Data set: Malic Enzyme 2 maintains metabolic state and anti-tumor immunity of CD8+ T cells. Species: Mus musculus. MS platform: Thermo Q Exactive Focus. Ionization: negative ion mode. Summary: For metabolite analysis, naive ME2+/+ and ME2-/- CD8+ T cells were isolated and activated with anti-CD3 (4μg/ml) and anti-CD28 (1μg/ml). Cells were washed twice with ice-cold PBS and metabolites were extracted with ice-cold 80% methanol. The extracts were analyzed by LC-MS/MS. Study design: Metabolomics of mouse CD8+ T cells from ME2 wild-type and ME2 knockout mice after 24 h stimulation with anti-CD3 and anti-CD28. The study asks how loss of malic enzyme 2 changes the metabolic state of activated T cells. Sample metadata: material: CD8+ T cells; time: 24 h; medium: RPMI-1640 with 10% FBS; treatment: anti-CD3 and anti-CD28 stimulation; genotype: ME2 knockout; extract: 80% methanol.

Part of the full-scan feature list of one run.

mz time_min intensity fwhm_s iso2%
635.993 15.34 1.1e6 8 -
223.027 15.34 9.3e5 8 -
320.998 15.34 7.9e5 11 -
792.987 15.34 7.4e5 6 -
754.975 15.34 6.9e5 6 -
669.004 15.34 6.3e5 5 -
855.499 15.34 4.5e5 6 -
725.989 15.34 4.4e5 7 -
567.007 15.36 2.0e6 6 -
586.975 15.36 1.7e6 17 -
672.972 15.36 1.1e6 5 -
141.025 15.36 1.0e6 14 -
884.958 15.36 1.0e6 37 -
141.024 15.36 8.8e5 6 -
647.973 15.36 8.4e5 35 -
813.017 15.36 8.1e5 7 -
682.975 15.36 7.2e5 16 -
639.958 15.36 6.0e5 6 -
508.965 15.36 3.2e5 5 -
680.959 15.38 2.2e6 34 -
396.972 15.38 1.7e6 6 -
598.956 15.38 1.5e6 6 -
802.955 15.38 7.2e5 21 -
590.968 15.38 6.4e5 13 -
620.969 15.38 6.2e5 6 -
426.962 15.38 5.6e5 5 -
518.968 15.38 5.4e5 3 -
130.088 15.38 4.5e5 34 -
221.031 15.40 2.2e6 5 -
516.953 15.40 1.4e6 5 -
179.038 15.40 1.2e6 6 -
232.966 15.40 1.1e6 6 -
434.949 15.40 1.0e6 5 -
268.943 15.40 6.6e5 7 -
338.999 15.40 5.6e5 11 -
508.939 15.40 4.8e5 4 -
436.965 15.40 3.9e5 4 -
486.975 15.40 3.9e5 5 -
322.951 15.40 3.7e5 5 -
504.944 15.40 3.2e5 12 -
